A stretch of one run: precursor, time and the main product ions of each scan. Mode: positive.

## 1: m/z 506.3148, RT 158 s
productMz = [87.0465, 101.0625, 151.1055, 236.2991, 249.1522, 250.0714, 252.0874, 257.0927, 265.1038, 284.1491, 286.1061, 290.1757, 297.1867, 353.1539, 384.1481, 487.2483, 489.2907, 491.3044]
intensity = [26, 32, 28, 27, 27, 35, 27, 27, 26, 30, 29, 27, 29, 26, 40, 26, 100, 28]

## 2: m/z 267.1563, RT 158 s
productMz = [95.0203, 109.1002, 121.0647, 130.0486, 134.0945, 135.0793, 138.0879, 149.0986, 151.0762, 153.0889, 159.0766, 197.0435, 205.1336, 220.0560, 249.1418, 250.1469, 251.1792, 267.1578]
intensity = [32, 40, 39, 31, 30, 23, 22, 28, 25, 38, 27, 26, 33, 35, 25, 34, 25, 100]

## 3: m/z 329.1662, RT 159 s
productMz = [107.0460, 140.9219, 149.0577, 167.0315, 194.9756, 215.1063, 219.0810, 220.0737, 229.0791, 231.0753, 233.0680, 238.1148, 251.1194, 269.1368, 280.2087, 297.1320, 313.0266, 313.1603]
intensity = [41, 47, 38, 41, 54, 42, 43, 38, 38, 38, 46, 50, 38, 100, 49, 41, 42, 44]

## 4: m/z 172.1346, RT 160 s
productMz = [107.0830, 110.1033, 131.0367, 132.0056, 152.0625, 153.0348, 153.0840, 154.1202, 155.9108, 169.0648, 172.1308]
intensity = [54, 44, 57, 55, 5, 35, 45, 91, 22, 45, 100]

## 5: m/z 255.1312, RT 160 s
productMz = [91.9203, 113.0557, 119.0820, 121.0686, 163.1161, 173.0715, 193.8253, 195.0984, 199.0971, 216.1250, 219.1310, 237.2199, 239.1558]
intensity = [52, 60, 44, 34, 45, 40, 26, 100, 23, 39, 45, 35, 25]

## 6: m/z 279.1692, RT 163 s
productMz = [86.0958, 120.0819, 125.0645, 154.0817, 166.0822, 177.0886, 189.1297, 199.1223, 203.1369, 219.0603, 238.1024, 243.2063, 251.1162, 267.0883, 277.1125, 277.2184, 279.1670]
intensity = [97, 100, 70, 49, 26, 53, 52, 35, 55, 44, 46, 52, 35, 58, 100, 40, 57]

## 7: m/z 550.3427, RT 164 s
productMz = [114.9639, 133.0823, 176.1026, 177.1130, 245.0987, 250.9115, 271.1185, 375.1810, 390.1247, 414.2013, 431.7440, 501.6898, 506.2284, 517.0607, 526.9758, 533.3247, 535.3279, 550.3434]
intensity = [42, 43, 35, 41, 50, 40, 45, 48, 58, 48, 40, 47, 39, 39, 49, 100, 42, 100]

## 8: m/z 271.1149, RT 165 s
productMz = [95.0513, 127.0756, 151.1079, 155.0852, 206.0771, 211.0004, 212.0094, 213.0469, 217.1901, 219.1162, 220.1120, 229.0162, 247.0255, 249.0633, 252.1158, 253.1490, 265.0370, 267.0688]
intensity = [54, 55, 42, 43, 36, 85, 55, 47, 39, 42, 46, 39, 100, 45, 56, 39, 43, 47]

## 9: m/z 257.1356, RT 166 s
productMz = [85.1063, 107.0892, 116.0732, 119.0819, 167.1034, 175.0726, 179.1074, 197.1327, 198.1165, 198.1472, 205.0795, 211.0986, 219.0574, 239.1281, 239.1541, 240.1621, 241.2138, 257.1359]
intensity = [12, 9, 14, 10, 9, 11, 14, 6, 12, 7, 10, 7, 10, 10, 26, 9, 12, 100]

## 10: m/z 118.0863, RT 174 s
productMz = [91.8956, 118.0864]
intensity = [14, 100]

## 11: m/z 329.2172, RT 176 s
productMz = [125.0757, 125.0971, 141.0777, 155.1074, 195.0783, 225.1426, 237.0852, 239.1098, 253.1238, 255.1076, 276.1174, 285.1118, 286.1735, 292.1636, 293.2486, 300.1690, 311.0987, 311.2285]
intensity = [59, 52, 56, 53, 52, 56, 78, 53, 52, 93, 52, 63, 52, 51, 54, 57, 100, 51]

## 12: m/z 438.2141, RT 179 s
productMz = [96.9524, 146.0534, 171.0858, 187.0713, 199.0775, 199.1757, 249.1124, 250.1120, 267.1193, 281.1080, 306.1422, 315.0982, 319.1090, 325.0349, 359.1755, 359.2471, 404.2126, 419.1522]
intensity = [21, 20, 15, 17, 19, 16, 100, 28, 45, 20, 20, 15, 24, 20, 20, 21, 23, 18]

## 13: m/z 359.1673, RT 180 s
productMz = [84.0478, 156.0746, 163.0771, 165.0565, 181.0504, 186.0964, 196.0569, 199.1784, 199.1980, 229.0897, 240.1591, 243.0426, 306.1430, 307.1526, 311.0741, 319.1125, 326.1898, 359.1687]
intensity = [17, 15, 14, 15, 17, 15, 17, 16, 15, 14, 15, 14, 18, 15, 15, 18, 17, 100]

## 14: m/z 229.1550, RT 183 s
productMz = [98.0673, 107.0851, 127.1163, 150.0639, 153.0914, 167.1035, 168.1387, 169.1420, 176.0341, 177.0987, 186.1505, 187.1527, 210.1553, 211.1017, 211.1479, 212.1516, 213.0093, 229.1521]
intensity = [21, 11, 15, 12, 13, 16, 92, 17, 15, 15, 100, 22, 15, 23, 14, 15, 15, 28]

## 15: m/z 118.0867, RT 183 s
productMz = [113.9665, 118.0857]
intensity = [16, 100]

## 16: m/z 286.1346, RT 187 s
productMz = [95.0861, 106.0568, 125.0600, 125.0978, 129.0597, 139.0683, 143.0799, 167.1008, 205.1192, 223.9092, 233.1497, 251.1365, 253.1520, 264.8706, 269.1030, 269.1364, 269.2563, 270.2162]
intensity = [72, 73, 64, 67, 72, 83, 86, 81, 94, 70, 72, 64, 100, 88, 89, 92, 100, 80]

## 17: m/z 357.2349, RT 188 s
productMz = [89.0587, 133.0863, 153.0913, 163.0729, 177.1118, 205.1222, 221.1387, 227.1718, 235.0936, 243.1538, 265.1693, 296.1766, 318.1862, 340.2054, 340.7068, 349.2141, 351.1953, 352.6870]
intensity = [90, 68, 38, 37, 76, 36, 63, 59, 59, 59, 43, 36, 35, 100, 80, 46, 41, 41]

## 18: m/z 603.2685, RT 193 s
productMz = [167.0694, 209.0466, 227.0600, 235.0906, 245.0715, 261.2564, 262.9429, 263.0804, 264.0805, 265.1065, 281.0891, 395.2105, 401.1461, 415.1631, 416.1628, 417.1548, 429.2199, 510.1678]
intensity = [16, 12, 18, 9, 66, 11, 9, 58, 18, 10, 10, 8, 13, 100, 34, 9, 9, 9]

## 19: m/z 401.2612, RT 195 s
productMz = [89.0619, 109.0670, 124.0820, 133.0870, 134.0894, 146.0933, 164.1053, 177.1126, 181.1221, 199.1254, 243.1494, 309.1882, 340.2055, 342.2206, 384.2338, 384.7349, 392.7457, 393.7535]
intensity = [31, 33, 33, 100, 50, 34, 33, 51, 32, 71, 69, 34, 32, 33, 99, 76, 57, 40]

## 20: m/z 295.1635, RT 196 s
productMz = [121.0432, 124.0019, 133.0652, 139.0497, 183.1092, 187.1039, 187.1719, 196.9487, 219.1281, 230.9787, 243.0545, 251.1824, 273.1327, 276.1636, 277.1575, 279.1482, 293.1771, 295.1654]
intensity = [27, 41, 81, 38, 25, 22, 42, 38, 27, 25, 27, 51, 37, 25, 32, 37, 33, 100]

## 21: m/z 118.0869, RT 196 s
productMz = [100.0260, 118.0867]
intensity = [28, 100]

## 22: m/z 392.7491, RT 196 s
productMz = [87.0447, 89.0601, 101.0645, 135.1209, 146.0967, 147.1148, 155.0977, 168.1124, 177.1130, 221.1416, 233.1166, 243.1413, 251.1068, 283.1749, 311.1864, 375.1889, 384.7384, 392.7443]
intensity = [56, 91, 59, 49, 48, 48, 63, 65, 100, 52, 51, 57, 55, 54, 51, 68, 91, 55]

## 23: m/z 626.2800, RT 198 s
productMz = [141.0872, 171.0715, 184.0762, 193.0899, 251.1888, 279.1376, 282.1489, 291.1342, 297.1475, 298.1550, 313.1042, 316.1649, 325.0672, 333.0510, 340.1631, 345.1581, 375.1621, 624.2870]
intensity = [46, 46, 47, 72, 45, 63, 45, 100, 87, 58, 48, 64, 42, 42, 45, 46, 54, 51]

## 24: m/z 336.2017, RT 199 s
productMz = [109.1065, 111.0441, 120.0833, 165.0949, 165.1230, 173.1003, 183.1066, 191.1061, 201.0430, 217.9380, 220.0886, 227.1283, 229.0431, 251.1132, 264.2113, 265.1557, 283.1505, 301.1599]
intensity = [40, 32, 32, 33, 34, 35, 31, 54, 33, 36, 34, 36, 36, 45, 34, 35, 100, 52]

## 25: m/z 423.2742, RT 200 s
productMz = [89.0605, 133.0852, 144.0758, 155.0977, 157.0871, 173.9200, 199.1190, 221.1400, 263.9077, 272.1251, 363.2220, 384.2362, 406.2439, 414.7650, 415.2506, 416.1216, 417.2371, 421.2305]
intensity = [51, 65, 34, 45, 36, 38, 36, 100, 33, 37, 44, 39, 70, 34, 56, 35, 79, 34]

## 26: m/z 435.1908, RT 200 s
productMz = [77.0537, 107.0467, 139.0495, 156.0772, 167.0702, 176.1344, 181.0491, 193.1452, 199.0944, 220.0650, 239.0668, 246.0670, 374.2347, 380.9678, 387.1466, 388.1329, 398.2318, 435.1964]
intensity = [18, 27, 29, 17, 19, 23, 15, 17, 16, 16, 15, 17, 15, 16, 17, 18, 16, 100]

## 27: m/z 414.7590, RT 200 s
productMz = [90.0639, 102.0642, 132.1153, 133.0852, 134.0853, 145.1204, 147.0209, 155.0333, 166.9879, 178.1107, 199.1420, 231.0936, 287.1800, 371.2295, 387.1974, 399.1169, 406.2645, 406.7506]
intensity = [63, 65, 58, 100, 58, 54, 69, 50, 51, 60, 57, 50, 66, 51, 61, 50, 75, 50]

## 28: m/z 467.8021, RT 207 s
productMz = [167.0729, 190.1205, 205.0822, 221.1335, 235.1299, 239.0910, 244.8332, 259.1493, 277.1420, 295.2226, 301.0923, 354.1218, 355.0726, 406.2529, 407.2844, 417.2206, 448.2223, 465.1938]
intensity = [62, 58, 77, 56, 59, 60, 62, 68, 63, 60, 56, 75, 51, 54, 100, 53, 54, 59]

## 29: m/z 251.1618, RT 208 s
productMz = [101.0555, 107.1282, 114.0661, 123.0804, 123.1135, 135.0838, 147.1195, 168.0710, 192.0028, 205.1193, 206.1569, 207.1371, 215.1257, 215.1557, 235.0813, 235.1575, 244.1184, 251.1626]
intensity = [8, 5, 5, 5, 5, 8, 7, 5, 7, 6, 9, 6, 7, 6, 9, 7, 8, 100]

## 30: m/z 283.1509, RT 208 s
productMz = [85.0439, 95.0493, 101.0584, 119.0841, 158.9687, 163.0576, 167.1059, 190.0740, 207.1356, 210.0427, 227.1274, 239.1403, 243.0976, 249.2608, 265.0971, 265.1441, 281.1743, 283.1541]
intensity = [25, 27, 28, 30, 27, 20, 28, 22, 22, 35, 18, 24, 25, 28, 19, 46, 26, 100]

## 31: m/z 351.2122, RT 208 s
productMz = [99.1193, 153.0721, 154.1211, 176.1210, 199.0212, 201.1357, 204.9997, 207.1371, 239.1618, 261.1951, 262.1888, 274.1913, 285.1820, 288.1878, 293.1394, 310.9336, 331.1125, 351.2114]
intensity = [31, 29, 29, 41, 34, 33, 30, 31, 33, 27, 33, 38, 32, 30, 31, 29, 32, 100]

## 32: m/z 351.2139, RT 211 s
productMz = [113.0578, 117.0709, 169.1243, 171.1052, 190.1262, 191.1253, 235.0906, 245.2007, 255.1140, 275.0976, 277.1012, 291.1621, 305.1734, 307.0098, 307.2432, 310.2087, 331.1815, 351.2118]
intensity = [27, 24, 25, 23, 25, 25, 48, 28, 24, 37, 25, 26, 24, 22, 24, 24, 23, 100]

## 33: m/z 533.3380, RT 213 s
productMz = [89.0649, 133.0870, 140.0714, 165.0940, 199.1252, 208.1285, 219.1370, 295.6912, 356.1679, 384.2458, 429.1295, 470.0961, 497.1586, 516.8079, 522.0954, 524.8280, 525.3391, 533.3354]
intensity = [37, 100, 41, 31, 32, 41, 32, 42, 38, 38, 36, 32, 32, 38, 32, 46, 33, 49]

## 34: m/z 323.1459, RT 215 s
productMz = [166.1874, 171.0662, 181.0571, 182.1394, 197.1189, 247.1658, 258.1521, 259.1656, 260.1266, 263.1718, 291.1859, 299.0747, 304.1602, 306.2092, 307.2537, 312.6680, 321.2362, 323.1449]
intensity = [9, 10, 9, 9, 8, 9, 8, 8, 9, 11, 10, 9, 9, 9, 9, 10, 13, 100]

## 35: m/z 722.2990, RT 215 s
productMz = [99.0442, 177.0881, 181.0500, 182.0569, 199.0570, 209.0788, 264.0756, 288.8702, 305.1144, 326.1002, 331.1507, 343.1036, 344.1042, 367.2186, 393.1857, 609.2451, 667.2371, 673.2648]
intensity = [15, 15, 100, 15, 15, 29, 13, 16, 16, 14, 20, 35, 22, 13, 14, 13, 15, 18]

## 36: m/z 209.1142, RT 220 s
productMz = [105.0347, 115.0555, 121.0970, 137.0921, 149.0597, 149.1325, 151.0810, 160.0659, 162.2007, 169.1293, 178.0601, 190.9795, 209.1162]
intensity = [29, 29, 26, 20, 100, 24, 37, 35, 10, 22, 29, 20, 46]

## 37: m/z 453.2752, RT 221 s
productMz = [134.0162, 156.0770, 159.1216, 161.0659, 177.1091, 187.1500, 193.1232, 204.1070, 211.0985, 221.1365, 227.1783, 238.1944, 247.1375, 259.1558, 267.1435, 436.1874, 451.2330, 451.2656]
intensity = [70, 69, 63, 69, 54, 100, 50, 62, 63, 67, 53, 57, 54, 64, 53, 62, 63, 70]

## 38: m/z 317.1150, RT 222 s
productMz = [86.0976, 177.0112, 179.0297, 182.9907, 185.0371, 195.0449, 203.1227, 216.1688, 218.0346, 225.1842, 251.0909, 257.0511, 260.0975, 283.1740, 291.0315, 299.1410, 309.0529, 317.1153]
intensity = [44, 40, 46, 33, 41, 35, 35, 44, 37, 47, 36, 35, 38, 38, 43, 56, 62, 100]

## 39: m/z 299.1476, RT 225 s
productMz = [101.0684, 105.0316, 107.0480, 132.9574, 140.0665, 165.0973, 173.0923, 178.1185, 191.1828, 195.1254, 211.0779, 225.0936, 246.2351, 246.9718, 281.1177, 283.1780, 283.2650, 299.1454]
intensity = [17, 15, 17, 14, 14, 16, 13, 13, 18, 17, 15, 20, 23, 14, 13, 14, 13, 100]

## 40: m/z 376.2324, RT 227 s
productMz = [85.1008, 149.0549, 187.9724, 188.1278, 189.1309, 190.1311, 203.1001, 206.1381, 229.1393, 231.1277, 269.0609, 305.1838, 321.2504, 337.0718, 358.2220, 359.2268, 364.1203, 376.2324]
intensity = [5, 5, 5, 100, 11, 5, 4, 18, 5, 5, 5, 4, 5, 5, 20, 9, 5, 79]

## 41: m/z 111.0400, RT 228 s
productMz = [79.0170, 88.0211, 99.0126, 109.0379, 111.0419]
intensity = [96, 48, 100, 48, 32]

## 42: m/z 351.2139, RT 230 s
productMz = [103.0729, 105.0704, 140.0619, 151.1471, 153.0963, 169.0442, 177.0087, 232.0948, 242.1658, 259.2008, 292.1704, 293.1533, 315.1864, 328.1244, 332.1736, 333.1889, 334.3037, 351.2109]
intensity = [12, 18, 15, 18, 14, 14, 15, 18, 15, 16, 18, 13, 19, 18, 13, 15, 18, 100]

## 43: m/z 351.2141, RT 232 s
productMz = [131.0140, 140.0667, 151.0911, 237.1231, 238.1885, 264.1596, 279.1649, 282.1456, 307.2573, 310.0408, 313.2308, 333.2071, 335.2532, 335.8431, 349.1570, 349.2045, 349.2387, 351.2106]
intensity = [17, 12, 12, 11, 13, 14, 12, 12, 15, 15, 15, 13, 11, 13, 15, 15, 15, 100]

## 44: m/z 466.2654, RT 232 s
productMz = [95.0843, 113.0981, 139.0772, 143.1062, 167.1164, 189.1107, 209.1077, 225.0753, 227.1264, 239.1129, 261.1280, 312.0814, 402.1370, 413.2279, 420.1927, 432.2387, 435.2377, 464.2318]
intensity = [45, 47, 50, 49, 46, 55, 55, 67, 100, 48, 43, 44, 45, 56, 46, 50, 45, 48]

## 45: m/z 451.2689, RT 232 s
productMz = [140.0667, 141.1274, 168.0764, 186.1019, 197.0101, 205.1138, 206.1544, 217.1522, 219.0988, 241.0349, 251.0943, 254.1022, 281.1319, 295.1479, 303.7513, 363.2410, 413.2253, 451.2629]
intensity = [31, 31, 37, 44, 40, 58, 31, 43, 33, 39, 39, 29, 35, 40, 35, 35, 42, 100]

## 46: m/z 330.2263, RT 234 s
productMz = [115.0748, 127.1138, 148.0591, 149.0587, 180.1114, 193.0871, 207.0544, 209.1179, 225.1188, 226.1968, 239.1374, 247.1377, 257.0800, 275.2032, 276.0381, 277.1905, 288.9513, 311.2209]
intensity = [61, 46, 40, 88, 48, 52, 40, 100, 46, 47, 46, 43, 56, 42, 57, 76, 44, 67]

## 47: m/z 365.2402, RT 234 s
productMz = [111.0984, 137.1387, 156.0746, 161.0559, 161.1039, 213.0904, 263.1813, 273.1227, 276.2032, 282.1487, 289.2722, 305.2083, 311.1918, 329.2307, 347.3130, 349.1270, 349.2050, 363.1867]
intensity = [18, 20, 20, 28, 20, 20, 21, 16, 19, 24, 21, 100, 18, 16, 16, 16, 17, 18]

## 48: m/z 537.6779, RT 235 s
productMz = [89.0594, 124.0816, 173.1159, 175.0737, 177.1091, 221.1355, 225.1485, 243.1530, 250.1626, 262.1600, 324.1679, 425.0578, 425.3611, 442.0864, 526.3325, 527.3226, 534.3210, 535.2808]
intensity = [77, 43, 38, 35, 100, 45, 34, 34, 37, 44, 34, 35, 41, 35, 41, 38, 44, 50]

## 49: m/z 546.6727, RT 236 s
productMz = [102.0682, 133.0847, 133.9748, 159.0815, 177.1197, 185.0943, 199.1250, 201.1076, 207.1401, 221.1428, 232.1280, 263.1233, 265.1599, 266.1664, 272.1872, 345.1748, 418.0862, 462.1891]
intensity = [100, 78, 54, 53, 69, 51, 52, 49, 48, 55, 50, 50, 62, 61, 50, 56, 50, 52]

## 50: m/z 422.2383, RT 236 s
productMz = [105.0357, 124.0794, 157.0889, 158.0902, 173.1211, 193.1118, 199.1222, 213.1073, 217.1579, 231.1643, 232.1220, 245.1384, 369.1828, 378.2020, 385.2085, 387.1752, 387.2034, 405.2001]
intensity = [36, 38, 43, 35, 46, 33, 43, 100, 38, 39, 76, 64, 35, 50, 37, 42, 57, 37]

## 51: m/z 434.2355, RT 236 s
productMz = [123.0959, 148.0590, 155.0654, 163.0374, 163.0678, 167.1060, 173.0819, 184.0680, 198.1388, 213.1127, 231.1236, 238.1300, 311.1792, 333.1015, 353.1875, 374.2266, 417.1884, 417.2656]
intensity = [66, 62, 64, 66, 74, 69, 75, 82, 65, 89, 62, 100, 68, 91, 75, 71, 62, 75]

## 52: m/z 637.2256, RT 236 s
productMz = [147.0424, 148.1461, 209.1218, 211.0784, 304.9406, 351.2139, 367.1650, 451.2496, 479.3162, 503.1155, 509.2026, 581.3715, 599.4171, 612.1924, 617.3037, 618.3463, 635.3763, 637.2209]
intensity = [27, 21, 21, 24, 20, 21, 21, 26, 21, 24, 22, 27, 26, 21, 26, 21, 32, 100]

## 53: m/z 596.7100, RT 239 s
productMz = [102.0702, 133.0844, 177.1132, 214.1539, 247.0876, 274.1849, 295.6864, 317.7077, 320.8656, 350.2162, 363.2217, 387.1424, 427.1096, 586.6658, 590.7089, 591.0605, 591.3651, 592.0130]
intensity = [44, 45, 100, 44, 40, 37, 57, 43, 46, 46, 41, 40, 40, 38, 38, 40, 37, 48]

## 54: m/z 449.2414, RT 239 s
productMz = [87.0428, 89.0601, 95.0862, 109.0690, 141.0895, 151.0762, 152.0870, 156.0919, 161.0988, 190.1179, 209.0011, 213.1085, 246.1417, 291.1925, 409.1152, 413.2173, 431.1453, 447.2258]
intensity = [82, 85, 99, 76, 78, 89, 78, 92, 72, 80, 99, 74, 85, 84, 70, 100, 72, 91]

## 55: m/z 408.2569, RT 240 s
productMz = [129.0576, 179.1097, 203.1267, 206.1572, 217.1429, 219.1370, 231.1274, 245.1364, 246.1356, 261.2500, 295.0386, 307.2224, 355.2075, 356.2429, 366.1299, 373.2219, 374.2187, 375.2274]
intensity = [47, 42, 84, 46, 100, 47, 50, 60, 49, 46, 44, 46, 62, 40, 41, 97, 46, 43]

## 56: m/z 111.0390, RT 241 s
productMz = [88.0230, 96.0092]
intensity = [100, 86]

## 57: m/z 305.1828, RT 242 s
productMz = [101.0765, 113.0663, 144.0876, 153.0864, 177.1647, 204.1469, 245.1519, 246.1534, 248.0886, 249.0916, 262.1118, 267.1924, 268.3179, 269.2141, 270.2360, 273.1720, 287.1630, 289.1709]
intensity = [17, 33, 19, 28, 18, 17, 100, 27, 24, 27, 17, 17, 35, 24, 13, 15, 17, 23]

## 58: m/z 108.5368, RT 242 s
productMz = [81.5192, 90.9471, 98.5135, 99.5295]
intensity = [22, 17, 100, 14]

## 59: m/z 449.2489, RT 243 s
productMz = [130.0576, 173.1524, 198.1052, 229.1120, 233.1133, 235.1361, 255.1423, 274.1946, 279.0649, 365.2247, 381.2350, 393.2050, 419.1192, 431.2359, 442.8012, 446.7128, 447.2760, 449.2487]
intensity = [51, 52, 44, 49, 44, 42, 45, 44, 48, 41, 43, 66, 57, 46, 45, 42, 41, 100]

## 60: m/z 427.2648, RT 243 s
productMz = [120.0862, 140.0735, 159.0765, 166.1283, 213.1600, 222.1398, 229.1271, 261.1501, 277.1818, 345.2415, 365.1639, 368.2169, 377.1163, 387.2047, 394.6531, 401.0927, 425.2512, 427.2637]
intensity = [24, 23, 25, 27, 24, 23, 26, 23, 25, 26, 24, 25, 26, 26, 26, 26, 22, 100]

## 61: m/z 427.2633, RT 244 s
productMz = [108.0851, 115.0748, 125.0956, 139.9677, 225.1484, 229.0670, 286.9810, 361.4091, 365.2514, 365.3160, 366.1867, 370.1154, 379.0995, 391.1619, 393.2564, 411.2691, 425.2529, 427.2643]
intensity = [22, 23, 22, 26, 23, 22, 26, 26, 22, 29, 24, 26, 23, 24, 35, 23, 45, 100]

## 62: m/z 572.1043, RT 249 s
productMz = [89.0573, 102.0681, 113.0578, 133.0824, 155.0950, 164.1128, 167.0682, 171.1129, 177.1090, 199.1278, 223.1038, 249.1165, 291.8577, 295.1476, 319.1443, 323.8386, 335.2200, 549.1780]
intensity = [79, 44, 42, 100, 53, 49, 42, 40, 45, 51, 41, 56, 46, 43, 42, 52, 48, 43]

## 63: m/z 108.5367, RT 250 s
productMz = [87.0057, 88.5067, 88.5609, 97.5129, 98.4851, 98.5130, 100.1075]
intensity = [57, 79, 15, 57, 26, 100, 25]

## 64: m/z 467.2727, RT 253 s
productMz = [173.0819, 205.0881, 233.0771, 238.1117, 251.1225, 261.1157, 267.1501, 282.9742, 309.2116, 323.1952, 331.1887, 397.2126, 416.2128, 430.2666, 449.2689, 450.2579, 464.2002, 467.2751]
intensity = [40, 37, 48, 40, 39, 60, 32, 32, 50, 40, 37, 39, 42, 33, 66, 35, 35, 100]

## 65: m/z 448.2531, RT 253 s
productMz = [95.0474, 189.1144, 192.1104, 218.1111, 221.1189, 227.1310, 243.1319, 245.1351, 259.1752, 293.1430, 305.1282, 375.8090, 376.2562, 393.2669, 394.0059, 394.2348, 414.2621, 431.2692]
intensity = [39, 100, 47, 41, 52, 42, 41, 43, 41, 41, 40, 41, 39, 39, 50, 41, 39, 56]

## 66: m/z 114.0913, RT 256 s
productMz = [114.0705, 114.0892, 114.3190, 114.4274]
intensity = [20, 100, 13, 5]

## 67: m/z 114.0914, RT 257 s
productMz = [86.7574, 114.0902]
intensity = [17, 100]

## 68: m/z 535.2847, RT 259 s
productMz = [119.0863, 123.0872, 124.0794, 133.0853, 161.0888, 179.1070, 189.0970, 199.1111, 206.1371, 207.0744, 222.1192, 243.0373, 265.1589, 326.8616, 363.2143, 383.2409, 517.3231, 533.3246]
intensity = [69, 66, 99, 62, 68, 66, 92, 73, 82, 73, 90, 70, 100, 75, 81, 78, 75, 92]

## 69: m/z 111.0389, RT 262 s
productMz = [87.0020, 96.0084, 97.0267, 98.0063, 99.0116, 100.1373]
intensity = [42, 48, 42, 45, 100, 37]

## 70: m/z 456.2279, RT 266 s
productMz = [99.0442, 139.1153, 183.0983, 239.1251, 240.1271, 241.1279, 267.1314, 377.0662, 456.2269]
intensity = [4, 4, 4, 100, 16, 4, 5, 5, 5]

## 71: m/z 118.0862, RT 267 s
productMz = [102.2068, 118.0869]
intensity = [5, 100]

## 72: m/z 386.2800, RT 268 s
productMz = [99.0463, 114.0931, 118.0884, 125.0602, 147.1173, 182.0965, 203.1003, 204.1528, 217.1464, 231.0634, 243.1538, 271.1684, 324.2613, 333.2216, 333.6609, 351.2180, 357.1409, 386.2767]
intensity = [20, 21, 21, 18, 33, 21, 24, 29, 24, 21, 24, 20, 24, 26, 19, 28, 21, 100]

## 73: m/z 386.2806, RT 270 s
productMz = [95.0882, 123.1181, 163.0730, 171.1208, 177.1780, 183.0984, 199.1319, 202.1126, 238.2099, 266.2477, 329.2344, 335.2203, 339.1042, 342.8006, 342.9184, 357.1364, 365.0921, 367.1995]
intensity = [93, 87, 80, 100, 76, 73, 93, 79, 76, 79, 96, 76, 99, 95, 77, 83, 81, 85]

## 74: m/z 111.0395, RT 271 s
productMz = [97.0286, 99.0154]
intensity = [64, 100]

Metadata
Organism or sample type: Homo sapiens
MS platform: maXis
Treatment: common beauty products applied
Clinical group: healthy
Method: C18 positive ESI, maXis Q-TOF
Material: skin swab, Face
Time: week 5.5
Dataset: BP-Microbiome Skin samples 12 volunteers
